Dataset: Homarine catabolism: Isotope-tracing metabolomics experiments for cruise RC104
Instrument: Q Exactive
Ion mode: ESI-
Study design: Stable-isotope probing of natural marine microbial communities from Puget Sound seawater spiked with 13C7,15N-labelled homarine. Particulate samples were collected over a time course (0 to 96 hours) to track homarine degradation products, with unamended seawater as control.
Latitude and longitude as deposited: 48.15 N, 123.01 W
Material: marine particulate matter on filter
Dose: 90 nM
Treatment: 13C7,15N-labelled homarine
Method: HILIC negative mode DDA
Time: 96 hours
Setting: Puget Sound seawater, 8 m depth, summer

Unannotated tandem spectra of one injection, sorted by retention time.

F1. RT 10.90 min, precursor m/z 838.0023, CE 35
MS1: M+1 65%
142.9715 -- 999
140.9747 -- 937
218.9716 -- 883
462.9886 -- 758
195.9760 -- 548
463.9878 -- 480
436.4877 -- 478
567.0762 -- 460
435.4898 -- 450
409.9863 -- 440
197.9723 -- 420
70.9447 -- 377
624.8801 -- 327
464.9808 -- 307
701.5496 -- 300
301.9826 -- 291
87.9713 -- 279
318.0310 -- 275
104.1200 -- 267
599.3340 -- 261
353.1534 -- 253
219.9383 -- 252
157.1346 -- 248
164.8236 -- 210

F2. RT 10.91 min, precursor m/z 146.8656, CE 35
146.8656 -- 999
74.9388 -- 12
85.0281 -- 5

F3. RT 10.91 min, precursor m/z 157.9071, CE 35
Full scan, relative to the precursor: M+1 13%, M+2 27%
61.9871 -- 999
157.9073 -- 716

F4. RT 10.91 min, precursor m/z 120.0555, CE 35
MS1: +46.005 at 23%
120.0555 -- 999
61.9871 -- 447
79.9561 -- 98
65.0132 -- 91
66.9047 -- 73
72.9016 -- 72
62.0551 -- 65

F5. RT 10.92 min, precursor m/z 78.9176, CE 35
78.9176 -- 999
78.9577 -- 8

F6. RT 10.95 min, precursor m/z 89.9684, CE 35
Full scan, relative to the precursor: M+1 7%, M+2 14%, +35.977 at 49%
72.9416 -- 999
69.8529 -- 402
62.8273 -- 348
58.3167 -- 325
68.4384 -- 324
50.2961 -- 311
51.0678 -- 291

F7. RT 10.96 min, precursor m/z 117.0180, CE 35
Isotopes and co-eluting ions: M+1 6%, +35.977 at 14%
73.0282 -- 999
117.0181 -- 209
99.0074 -- 77
99.9245 -- 44

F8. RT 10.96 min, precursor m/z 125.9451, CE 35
72.9418 -- 999
70.9447 -- 601
66.9374 -- 162

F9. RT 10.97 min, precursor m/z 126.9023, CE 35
126.9024 -- 999
114.9937 -- 22
54.3671 -- 20
55.2928 -- 18
52.3158 -- 18
62.1011 -- 17
53.8372 -- 16
81.5330 -- 16
50.9813 -- 15

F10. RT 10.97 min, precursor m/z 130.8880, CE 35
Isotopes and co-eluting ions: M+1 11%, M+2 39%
130.8881 -- 999
87.0438 -- 6

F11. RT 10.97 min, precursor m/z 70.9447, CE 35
70.9448 -- 999
64.1620 -- 87
62.9792 -- 77
53.2672 -- 77
58.1620 -- 75

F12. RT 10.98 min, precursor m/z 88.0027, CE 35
88.0027 -- 999
73.3678 -- 119
77.8051 -- 105
69.5391 -- 103
70.2677 -- 98
77.5636 -- 97
68.8264 -- 94
53.5446 -- 94

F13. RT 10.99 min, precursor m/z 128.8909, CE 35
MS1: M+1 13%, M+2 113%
128.8910 -- 999

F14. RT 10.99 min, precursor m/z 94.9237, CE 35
76.9688 -- 999
94.9238 -- 256

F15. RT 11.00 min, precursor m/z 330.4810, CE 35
70.9448 -- 999
72.9418 -- 616
89.9684 -- 383
87.9713 -- 358
276.9314 -- 358
125.9454 -- 274
142.9718 -- 260
140.9743 -- 206
127.9421 -- 190
178.1156 -- 167
205.0224 -- 164
74.9584 -- 151
70.9779 -- 147
119.9028 -- 145

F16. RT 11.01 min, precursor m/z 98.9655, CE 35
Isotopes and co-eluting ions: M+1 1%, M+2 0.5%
74.0065 -- 999
80.7173 -- 893
65.8367 -- 889
94.8769 -- 826
50.0804 -- 776
50.4037 -- 734

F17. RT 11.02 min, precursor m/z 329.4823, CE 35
70.9448 -- 999
72.9418 -- 754
87.9713 -- 507
142.9720 -- 428
89.9685 -- 329
140.9744 -- 273
236.1045 -- 245
125.9450 -- 238
221.1544 -- 218
123.9479 -- 162
70.0387 -- 151
118.9684 -- 150
128.0950 -- 144
182.8443 -- 140
214.0416 -- 136
63.9436 -- 135
247.1387 -- 135
275.9349 -- 133
63.9093 -- 132
96.1140 -- 125

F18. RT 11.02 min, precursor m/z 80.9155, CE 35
80.9155 -- 999
80.9639 -- 33
81.0445 -- 12

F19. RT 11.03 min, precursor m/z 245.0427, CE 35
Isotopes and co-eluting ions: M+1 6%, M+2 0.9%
245.0430 -- 999
152.9949 -- 893
78.9578 -- 578
171.0056 -- 376
96.9683 -- 42

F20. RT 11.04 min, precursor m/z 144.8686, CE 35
144.8687 -- 999
72.9418 -- 51
101.0595 -- 42
74.9389 -- 30
83.0489 -- 24
118.0397 -- 16
89.9685 -- 8
60.0591 -- 6
139.9052 -- 6

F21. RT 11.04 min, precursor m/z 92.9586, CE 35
92.9585 -- 999
65.0132 -- 272
79.8811 -- 176
69.8962 -- 116
67.0956 -- 114

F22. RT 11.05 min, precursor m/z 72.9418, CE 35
72.9418 -- 999
65.2272 -- 87
60.2721 -- 79
65.9768 -- 79
54.7490 -- 71
54.7008 -- 65
51.8107 -- 65

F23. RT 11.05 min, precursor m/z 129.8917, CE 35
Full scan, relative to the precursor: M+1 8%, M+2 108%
129.8918 -- 999
65.0132 -- 7

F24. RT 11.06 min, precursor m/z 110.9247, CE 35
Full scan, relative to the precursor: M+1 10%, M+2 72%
110.9248 -- 999
104.9225 -- 8
76.8731 -- 7
95.1091 -- 7

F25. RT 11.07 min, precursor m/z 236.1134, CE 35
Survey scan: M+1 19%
236.1136 -- 999
72.9918 -- 538
88.0755 -- 232
147.0289 -- 122
132.0654 -- 74
218.1032 -- 35
73.0282 -- 33
91.0387 -- 27
86.0597 -- 18
59.0125 -- 16

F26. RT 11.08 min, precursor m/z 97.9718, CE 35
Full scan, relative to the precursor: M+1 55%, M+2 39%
61.9871 -- 999
70.0285 -- 421
62.0223 -- 369

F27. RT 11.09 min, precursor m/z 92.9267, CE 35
92.9268 -- 999
60.0208 -- 14
59.9011 -- 14

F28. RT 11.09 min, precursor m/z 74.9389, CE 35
74.9389 -- 999
72.9918 -- 178
73.3053 -- 130
73.3306 -- 92
73.3280 -- 86
67.3467 -- 84

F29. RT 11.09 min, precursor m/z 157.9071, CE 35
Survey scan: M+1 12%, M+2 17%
61.9871 -- 999
157.9073 -- 695

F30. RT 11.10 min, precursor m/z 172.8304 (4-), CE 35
172.8296 -- 999
111.0802 -- 834
154.9464 -- 198
129.0545 -- 144
129.0909 -- 111
111.0439 -- 109
112.9218 -- 94
218.4129 -- 86
114.9189 -- 80
83.0489 -- 69
136.8616 -- 68
85.0645 -- 53
72.9418 -- 43
155.0336 -- 42
137.0234 -- 35
132.0554 -- 34

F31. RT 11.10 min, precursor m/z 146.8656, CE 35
146.8656 -- 999
74.9389 -- 8
85.0281 -- 5

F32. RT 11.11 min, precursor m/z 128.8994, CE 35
128.8909 -- 999

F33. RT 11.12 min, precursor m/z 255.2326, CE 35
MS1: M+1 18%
255.2329 -- 999
198.9541 -- 16
144.8689 -- 14
66.8875 -- 9
223.0120 -- 8
196.1842 -- 8
101.1291 -- 8
76.0790 -- 7
117.9023 -- 7

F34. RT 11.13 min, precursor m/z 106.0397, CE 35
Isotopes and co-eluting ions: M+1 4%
106.0397 -- 999
65.0132 -- 151
64.0180 -- 124
59.9953 -- 53
88.0207 -- 11
82.0389 -- 9

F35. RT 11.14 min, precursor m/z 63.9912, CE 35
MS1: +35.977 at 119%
63.9913 -- 999

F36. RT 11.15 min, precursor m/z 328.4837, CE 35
70.9447 -- 999
219.9685 -- 753
87.9713 -- 580
72.9417 -- 365
72.8926 -- 312
158.8121 -- 299
260.1705 -- 282
203.9882 -- 254
140.9746 -- 222

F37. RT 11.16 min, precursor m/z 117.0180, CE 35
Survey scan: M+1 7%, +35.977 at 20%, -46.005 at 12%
73.0282 -- 999
117.0181 -- 209
99.0075 -- 107
99.9246 -- 58

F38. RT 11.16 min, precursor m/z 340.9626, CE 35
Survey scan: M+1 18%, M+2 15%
267.0123 -- 999
304.9860 -- 876
302.9889 -- 660
156.9118 -- 406
154.9147 -- 359
212.9383 -- 321
210.9410 -- 253
269.0099 -- 224
78.9577 -- 135
230.9492 -- 127
210.9858 -- 126
228.9518 -- 116
136.9484 -- 100
192.9750 -- 84
219.1785 -- 78
234.9856 -- 54
140.9163 -- 49
174.9219 -- 44
172.9255 -- 40
171.0054 -- 38
138.9198 -- 34
145.1677 -- 32
119.0842 -- 31

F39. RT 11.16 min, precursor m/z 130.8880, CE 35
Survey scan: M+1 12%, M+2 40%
130.8880 -- 999

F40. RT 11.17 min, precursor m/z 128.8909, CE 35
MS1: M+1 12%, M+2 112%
128.8909 -- 999

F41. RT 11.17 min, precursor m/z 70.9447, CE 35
70.9448 -- 999
62.6208 -- 68
57.8295 -- 66
52.9431 -- 64

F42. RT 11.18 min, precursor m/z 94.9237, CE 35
76.9688 -- 999
94.9238 -- 239

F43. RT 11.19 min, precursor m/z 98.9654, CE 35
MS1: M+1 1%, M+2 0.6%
73.9635 -- 999
70.8108 -- 912
68.4661 -- 875
87.2211 -- 830
70.8483 -- 822
53.1152 -- 817
64.5286 -- 708

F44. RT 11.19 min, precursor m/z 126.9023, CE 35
126.9024 -- 999
67.0685 -- 19
50.0566 -- 12

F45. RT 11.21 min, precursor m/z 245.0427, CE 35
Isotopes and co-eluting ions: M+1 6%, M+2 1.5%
245.0427 -- 999
152.9947 -- 863
78.9577 -- 602
171.0054 -- 382
96.9683 -- 41

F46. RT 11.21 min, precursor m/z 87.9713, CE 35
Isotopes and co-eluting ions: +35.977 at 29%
70.9449 -- 999
69.9947 -- 673
57.0731 -- 617
73.0749 -- 616
70.0774 -- 559

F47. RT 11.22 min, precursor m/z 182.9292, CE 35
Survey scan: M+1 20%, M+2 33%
61.9871 -- 999
182.9292 -- 480

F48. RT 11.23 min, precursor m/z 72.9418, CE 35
72.9418 -- 999
52.6421 -- 97
53.0145 -- 78

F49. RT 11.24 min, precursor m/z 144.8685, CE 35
144.8686 -- 999
72.9418 -- 34
101.0595 -- 25
74.9388 -- 19
83.0489 -- 19
125.8386 -- 6
118.0398 -- 6
64.9408 -- 6
112.0791 -- 5
65.8962 -- 5
85.8846 -- 5
64.9344 -- 5
78.0063 -- 5

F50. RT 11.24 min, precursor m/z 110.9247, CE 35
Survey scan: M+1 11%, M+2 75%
110.9247 -- 999
92.9061 -- 7
52.0000 -- 6

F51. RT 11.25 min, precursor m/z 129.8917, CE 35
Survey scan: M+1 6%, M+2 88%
129.8918 -- 999
130.0400 -- 10
130.0498 -- 6
130.0273 -- 5
